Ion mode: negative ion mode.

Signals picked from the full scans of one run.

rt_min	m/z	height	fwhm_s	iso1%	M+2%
5.56	951.310	8.4e1	12	85	-
5.59	487.155	5.5e2	4	-	-
5.59	526.188	9.0e1	4	-	-
5.61	775.238	3.1e2	6	43	-
5.61	447.087	3.0e1	6	-	-
5.63	831.166	3.7e1	5	-	-
5.65	451.067	2.5e2	4	21	-
5.65	997.316	5.8e1	6	-	-
5.66	551.170	9.9e1	9	-	-
5.66	751.292	8.5e1	8	-	-
5.66	745.247	5.1e1	7	-	-
5.68	745.232	5.3e1	15	-	-
5.70	540.166	1.0e3	4	30	-
5.70	640.077	8.8e1	4	-	-
5.71	492.098	1.2e3	5	23	20
5.71	508.095	5.0e2	6	-	-
5.73	159.894	3.9e1	22	-	-
5.76	383.207	3.4e1	5	-	-
5.85	667.232	2.5e1	4	-	-
5.87	451.213	1.4e2	5	-	-
5.87	951.305	4.3e1	4	-	-
5.88	755.214	1.5e2	3	-	-
5.88	893.309	6.5e1	12	45	-
5.90	839.235	7.7e1	5	-	-
5.90	893.320	4.7e1	9	63	-
5.90	775.231	3.2e1	4	-	-
5.90	713.223	3.2e1	7	-	-
5.92	891.300	4.1e1	5	-	-
5.92	161.891	3.9e1	42	-	-
5.92	158.891	3.1e1	47	-	-
5.94	949.286	3.1e1	4	-	-
5.95	980.302	9.9e1	4	-	-
5.99	578.032	2.1e2	7	25	52
5.99	534.028	1.6e2	6	-	-
6.00	492.102	1.0e3	8	21	22
6.00	476.448	9.5e2	3	-	-
6.00	1009.139	8.2e2	4	-	-
6.00	953.220	7.2e2	4	43	-
6.00	1011.134	6.1e2	4	42	38
6.00	480.108	4.5e2	5	-	-
6.00	556.066	3.6e2	4	-	-
6.00	1006.130	3.4e2	4	-	-
6.00	601.990	2.4e2	4	-	-
6.00	532.028	2.3e2	5	-	-
6.00	975.201	2.0e2	4	-	-
6.00	602.986	1.8e2	5	-	-
6.00	575.026	1.7e2	5	39	29
6.00	605.994	1.5e2	5	-	-
6.00	1061.113	1.2e2	4	-	-
6.00	1015.129	1.1e2	4	-	-
6.00	1059.122	9.4e1	4	52	-
6.00	571.030	9.0e1	7	-	-
6.00	991.178	6.3e1	6	-	-
6.00	619.988	4.8e1	7	-	-
6.00	400.000	4.5e1	5	-	-
6.02	478.102	2.9e3	5	-	-
6.04	548.023	3.2e1	6	-	-
6.07	891.297	6.3e1	5	-	-
6.07	430.118	3.2e1	8	-	-
6.12	815.168	5.0e1	8	43	50
6.14	979.309	1.3e2	5	-	-
6.14	992.095	6.1e1	6	-	-
6.14	695.212	3.4e1	5	-	-
6.14	981.304	3.2e1	5	-	-
6.16	931.152	1.1e2	6	-	-
6.16	917.135	8.8e1	7	-	-
6.16	533.160	6.9e1	5	-	-
6.16	887.209	6.3e1	8	-	-
6.16	916.140	6.3e1	8	-	-
6.16	341.102	4.1e1	7	-	-
6.16	867.244	3.7e1	5	-	-
6.16	792.419	2.9e1	5	-	-
6.16	1004.104	2.7e1	6	-	-
6.16	912.151	2.7e1	5	-	-
6.17	789.257	5.4e3	6	36	12
6.17	551.170	3.3e3	6	34	8
6.17	845.175	6.4e2	7	44	58
6.17	825.233	2.9e2	6	45	45
6.17	1579.527	2.7e2	5	86	54
6.17	888.173	2.4e2	7	88	-
6.17	933.155	2.1e2	6	-	-
6.17	891.183	1.9e2	5	42	-
6.17	932.148	1.6e2	6	-	-
6.17	884.179	1.4e2	6	59	-
6.17	993.096	1.3e2	6	45	58
6.17	851.206	1.2e2	6	-	-
6.17	1632.429	8.7e1	5	115	59
6.17	828.241	6.3e1	4	-	-
6.17	989.077	5.9e1	7	-	-
6.17	914.133	5.9e1	6	-	-
6.17	1637.447	5.5e1	4	-	-
6.17	873.215	4.8e1	7	-	-
6.17	945.122	4.7e1	6	50	-
6.17	1682.445	4.6e1	5	-	-
6.17	913.137	3.2e1	6	-	-
6.17	1015.115	2.8e1	5	-	-
6.17	1021.166	2.7e1	5	-	-
6.19	389.121	6.3e2	8	25	6
6.19	491.152	5.3e2	6	-	-
6.19	431.131	2.7e2	4	-	-
6.19	759.241	2.6e2	11	46	-
6.19	935.151	2.6e2	6	45	52
6.19	934.152	2.1e2	6	-	-
6.19	235.059	1.6e2	5	-	-
6.19	521.162	1.6e2	10	36	-
6.19	843.176	1.5e2	5	-	-
6.19	929.147	1.2e2	7	-	-
6.19	461.141	1.1e2	6	-	-
6.19	907.189	1.0e2	6	60	-
6.19	991.084	8.8e1	7	-	-
6.19	193.048	6.6e1	5	-	-
6.19	195.064	5.4e1	5	-	-
6.19	883.153	3.8e1	5	-	-
6.19	986.077	2.9e1	5	-	-
6.24	158.891	3.3e1	66	-	-
6.34	695.227	4.4e1	6	-	-
6.38	383.112	5.5e1	6	-	-
6.38	917.122	3.0e1	8	-	-
6.38	988.089	2.8e1	12	-	-
6.39	551.171	7.9e2	7	32	8
6.39	389.121	4.1e2	7	22	-
6.39	845.176	3.0e2	7	40	47
6.39	431.130	2.0e2	7	25	-
6.39	935.148	1.2e2	13	36	-
6.39	934.156	9.5e1	5	-	-
6.39	888.177	9.1e1	15	78	-
6.39	993.107	6.4e1	6	-	-
6.39	849.177	5.6e1	8	-	-
6.39	931.142	5.3e1	11	-	-
6.39	929.143	4.5e1	13	-	-
6.39	990.076	4.3e1	5	-	-
6.39	883.158	3.6e1	5	-	-
6.39	533.158	3.2e1	7	-	-
6.39	1579.527	3.2e1	5	72	-
6.39	881.147	3.2e1	12	-	-
6.39	908.177	2.5e1	8	-	-
6.41	491.153	2.4e2	7	33	-
6.41	235.059	1.0e2	6	21	-
6.41	825.231	1.0e2	4	42	-
6.41	843.176	7.9e1	12	-	-
6.41	461.142	6.9e1	7	-	-
6.41	884.167	6.9e1	13	69	36
6.41	932.145	5.4e1	8	-	-
6.41	995.103	5.0e1	10	-	-
6.41	195.064	5.0e1	7	-	-
6.41	937.160	4.7e1	5	50	-
6.41	160.891	4.7e1	29	-	-
6.41	193.050	4.6e1	4	-	-
6.41	892.186	4.2e1	13	-	-
6.41	359.111	3.8e1	11	21	-
6.41	994.097	3.5e1	13	-	-
6.43	156.894	4.4e1	111	-	-
6.43	522.160	2.6e1	6	-	-
6.46	146.898	2.9e1	68	-	-
6.48	144.893	3.3e1	44	-	-
6.51	933.150	6.7e1	13	-	-
6.51	907.190	5.4e1	4	62	-
6.51	893.184	4.6e1	14	-	-
6.51	917.150	4.6e1	7	-	-
6.51	997.104	2.6e1	13	-	-
6.53	789.255	2.7e3	7	45	15
6.53	825.223	7.9e1	10	-	-
6.53	848.175	6.5e1	14	-	-
6.53	593.177	5.6e1	8	-	-
6.53	993.095	5.5e1	9	-	-
6.53	842.162	3.4e1	7	-	-
6.53	936.145	3.2e1	7	-	-
6.53	989.079	2.7e1	7	-	-
6.53	828.246	2.6e1	10	-	-
6.56	521.170	3.5e1	8	-	-
6.58	759.243	2.8e2	6	-	-
6.60	761.255	4.5e1	6	-	-
6.65	164.895	3.7e1	11	-	-
6.70	146.896	3.2e1	24	-	-
6.72	444.134	1.6e2	6	-	-
6.72	551.172	1.6e2	8	25	-
6.72	159.892	4.7e1	93	-	-
6.73	789.254	4.4e2	7	39	-
6.73	845.176	6.9e1	6	-	-
6.73	847.184	4.0e1	6	-	-
6.73	491.146	3.2e1	5	-	-
6.73	431.134	3.0e1	6	-	-
6.75	162.891	6.9e1	258	-	-
6.75	161.891	3.5e1	58	-	-
6.75	888.184	2.8e1	6	-	-
6.77	759.243	7.0e1	4	-	-
6.79	636.120	4.5e1	5	-	-
6.79	164.893	4.1e1	109	-	-
6.85	479.245	2.8e2	8	23	5
6.85	444.131	1.2e2	8	-	-
6.85	161.894	3.2e1	12	-	-
6.87	437.234	3.0e1	12	-	-
6.97	159.894	3.8e1	23	-	-
6.99	144.895	2.6e1	39	-	-
7.19	708.213	3.1e1	9	-	-
7.21	771.243	1.4e2	10	41	-
7.23	521.260	1.3e2	9	28	-
7.28	521.255	1.4e2	17	-	-
7.28	158.893	2.5e1	19	-	-
7.40	146.898	3.2e1	53	-	-
7.43	159.891	4.0e1	36	-	-
7.45	160.891	4.6e1	93	-	-
7.47	636.129	7.0e1	11	45	-
7.47	702.118	2.9e1	4	-	-
7.52	458.148	4.5e1	9	29	-
7.72	159.893	3.9e1	15	-	-
7.77	161.892	3.5e1	66	-	-
7.86	144.893	2.6e1	17	-	-
7.96	164.890	2.9e1	8	-	-
8.01	158.893	3.3e1	32	-	-
8.04	156.892	3.5e1	20	-	-
8.28	159.892	4.0e1	79	-	-
8.33	146.898	2.6e1	36	-	-
8.45	164.893	3.6e1	95	-	-
8.50	160.891	4.9e1	74	-	-
8.52	158.892	2.7e1	52	-	-
8.69	161.891	3.1e1	13	-	-
8.76	200.892	2.6e1	10	-	-
8.84	156.892	3.8e1	53	-	-
8.88	156.896	3.4e1	16	-	-
8.93	115.920	3.1e1	28	-	-
9.08	161.894	2.5e1	26	-	-
9.10	144.894	2.9e1	13	-	-
9.34	144.891	3.3e1	15	-	-
9.35	156.893	3.3e1	48	-	-
9.44	146.897	2.6e1	54	-	-
9.45	160.891	4.1e1	102	-	-
9.59	161.891	3.2e1	33	-	-
9.63	159.892	3.5e1	34	-	-
9.64	162.891	6.0e1	132	-	-
9.69	368.973	2.5e1	6	-	-
9.78	144.892	2.6e1	19	-	-
10.22	122.969	4.1e1	149	-	-
10.29	156.895	2.5e1	16	-	-
10.37	474.261	8.3e1	18	-	-
10.37	164.890	2.6e1	6	-	-
10.41	160.893	3.1e1	7	-	-
10.42	100.967	9.1e1	615	-	-
10.44	562.317	5.8e1	8	-	-
10.49	502.287	3.0e1	10	-	-
10.51	562.308	5.7e1	12	38	-
10.56	156.892	2.8e1	20	-	-
10.56	593.265	2.6e1	7	-	-
10.56	100.932	2.5e1	35	-	-
10.66	164.893	3.2e1	31	-	-
10.71	159.892	3.1e1	75	-	-
11.04	200.890	4.1e1	29	-	-
11.05	156.893	2.7e1	70	-	-
11.16	476.275	2.4e2	9	25	-
11.21	564.327	1.1e2	12	-	-
11.22	504.303	6.3e1	12	-	-
11.24	159.892	2.6e1	44	-	-
11.33	164.894	2.6e1	43	-	-
11.34	160.889	3.1e1	13	-	-
11.34	520.260	2.8e1	10	-	-
11.48	200.892	3.7e1	28	-	-
11.48	565.323	2.5e1	5	-	-
11.50	595.281	3.3e1	7	-	-
11.60	595.284	4.7e1	5	-	-
11.73	122.969	3.6e1	53	-	-
11.73	200.890	3.4e1	9	-	-
11.80	265.146	8.7e1	20	-	-
11.82	431.216	1.4e2	14	25	-
11.84	200.893	3.0e1	16	-	-
11.97	159.893	2.6e1	46	-	-
12.01	200.889	3.5e1	6	-	-
12.01	100.932	3.3e1	35	-	-
12.02	160.890	2.7e1	23	-	-
12.06	452.275	9.0e1	9	-	-
12.11	540.326	1.1e2	8	-	-
12.12	478.292	3.8e1	6	-	-
12.14	480.304	5.4e1	11	-	-
12.18	506.319	2.6e1	7	-	-
12.19	566.340	5.9e1	11	-	-
12.26	485.283	2.5e1	7	-	-
12.41	160.892	2.7e1	31	-	-
12.45	566.340	4.4e1	7	-	-
12.57	277.216	1.1e2	12	-	-
12.60	445.231	7.3e2	13	29	5
12.60	547.157	6.4e1	14	32	-
12.60	419.184	5.6e1	14	-	-
12.62	122.969	2.8e1	90	-	-
12.63	485.280	9.5e1	31	35	-
12.72	507.271	5.7e1	14	27	-
13.01	311.167	2.6e1	26	-	-
13.03	434.242	4.4e1	9	-	-
13.06	433.233	2.0e2	10	-	-
13.11	159.892	2.5e1	68	-	-
13.16	200.891	4.6e1	72	-	-
13.33	481.253	3.9e1	13	-	-
13.37	162.892	2.7e1	20	-	-
13.42	421.237	5.3e1	14	-	-
13.50	200.890	4.3e1	30	-	-
13.60	162.893	2.7e1	18	-	-
13.81	162.890	3.2e1	33	-	-
14.11	162.894	2.8e1	21	-	-
14.18	485.278	2.5e1	8	-	-
14.34	483.272	5.6e1	9	-	-
14.34	144.891	2.5e1	11	-	-
14.39	160.893	3.0e1	10	-	-
14.40	483.267	5.0e1	13	-	-
14.51	449.246	2.6e1	6	-	-
14.57	156.892	2.5e1	16	-	-
14.69	549.174	5.9e1	30	-	-
14.69	200.891	3.4e1	21	-	-
14.73	160.892	2.9e1	7	-	-
14.76	447.247	9.6e2	28	27	-
14.76	279.231	1.4e2	26	25	-
14.76	547.176	3.9e1	12	-	-
14.85	379.149	4.2e1	22	-	-
14.85	547.171	3.7e1	10	-	-
14.86	449.254	6.3e1	15	-	-
14.91	112.986	2.7e1	7	-	-
15.02	353.199	4.2e1	33	-	-
15.03	162.892	5.2e1	12	-	-
15.03	117.926	4.7e1	61	-	-
15.05	925.223	2.8e1	13	-	-
15.12	159.892	3.6e1	79	-	-
15.19	485.280	2.9e1	34	-	-
15.20	713.181	3.3e1	22	-	-
15.22	160.892	4.8e1	40	-	-
15.22	112.985	3.8e1	38	-	-
15.22	156.893	3.4e1	67	-	-
15.24	158.895	2.9e1	8	-	-
15.24	144.890	2.8e1	31	-	-
15.30	161.890	3.1e1	20	-	-
15.39	116.925	2.2e2	162	-	-
15.39	169.878	2.7e1	15	-	-
15.44	325.187	2.7e1	22	-	-
15.46	164.895	2.9e1	38	-	-
15.51	925.217	3.3e1	6	-	-
15.54	162.892	7.4e1	72	-	-
15.54	146.898	4.3e1	42	-	-
15.58	713.176	3.9e1	41	-	-
15.61	164.893	2.7e1	25	-	-
15.68	160.892	3.9e1	32	-	-
15.68	926.234	2.7e1	7	44	-
15.68	169.876	2.5e1	14	-	-
15.71	161.892	3.2e1	35	-	-
15.75	925.227	3.9e1	18	-	-
15.76	178.840	3.0e1	14	-	-
15.78	485.275	2.7e1	23	-	-
15.80	176.843	2.6e1	19	-	-
15.87	713.171	3.8e1	7	-	-
15.90	925.208	3.8e1	5	-	-
15.90	144.887	3.0e1	16	-	-
15.97	713.190	3.1e1	9	-	-
15.98	134.893	3.9e1	34	-	-
16.02	713.174	4.5e1	26	-	-
16.04	925.223	4.3e1	26	-	-
16.04	199.849	3.1e1	16	-	-
16.09	178.843	2.8e1	21	-	-
16.26	199.850	3.7e1	6	-	-
16.32	199.848	4.2e1	5	-	-
16.34	101.934	3.7e1	61	-	-
16.39	925.229	3.2e1	8	-	-
16.60	234.821	2.8e1	5	-	-
16.65	383.705	4.5e1	44	-	-
16.66	199.850	5.8e1	36	-	-
16.75	293.176	2.6e1	10	-	-
16.83	113.926	3.5e1	39	-	-
17.00	115.918	3.7e2	148	-	-
17.00	925.232	3.3e1	7	-	-
17.00	184.862	2.7e1	28	-	-
17.04	201.857	3.6e1	77	-	-
17.06	117.924	4.8e1	41	-	-
17.06	452.408	4.3e1	5	-	-
17.09	100.933	1.8e2	130	-	-
17.09	200.856	1.2e2	90	-	-
17.09	199.849	6.2e1	29	-	-
17.11	184.859	2.5e1	5	-	-
17.12	713.178	3.3e1	30	-	-
17.14	101.933	4.7e1	44	-	-
17.19	926.228	2.5e1	23	-	-
17.36	178.841	2.6e1	32	-	-
17.38	925.227	4.1e1	40	-	-
17.40	293.177	8.6e1	36	-	-
17.41	199.848	4.3e1	14	-	-
17.48	819.526	1.3e2	4	-	-
17.48	820.518	7.8e1	4	-	-
17.48	747.464	5.5e1	6	-	-
17.48	182.987	3.7e1	52	-	-
17.52	926.232	2.9e1	12	-	-
17.60	713.172	3.2e1	14	-	-
17.65	169.875	3.7e1	10	-	-
17.65	485.279	3.6e1	8	-	-
17.65	167.877	2.8e1	10	-	-
17.69	144.923	3.1e1	10	-	-
17.69	293.821	2.9e1	7	-	-
17.70	520.910	3.8e1	7	-	-
17.70	588.893	3.7e1	6	-	-
17.72	248.959	7.8e1	8	-	-
17.72	316.946	7.2e1	8	-	-
17.72	384.934	5.8e1	7	-	-
17.72	452.923	4.9e1	6	-	-
17.74	112.984	1.5e2	77	-	-
17.74	180.974	3.0e1	7	-	-
17.74	129.976	2.5e1	8	-	-
17.75	158.910	9.2e1	9	-	-
17.75	160.910	7.6e1	8	-	-
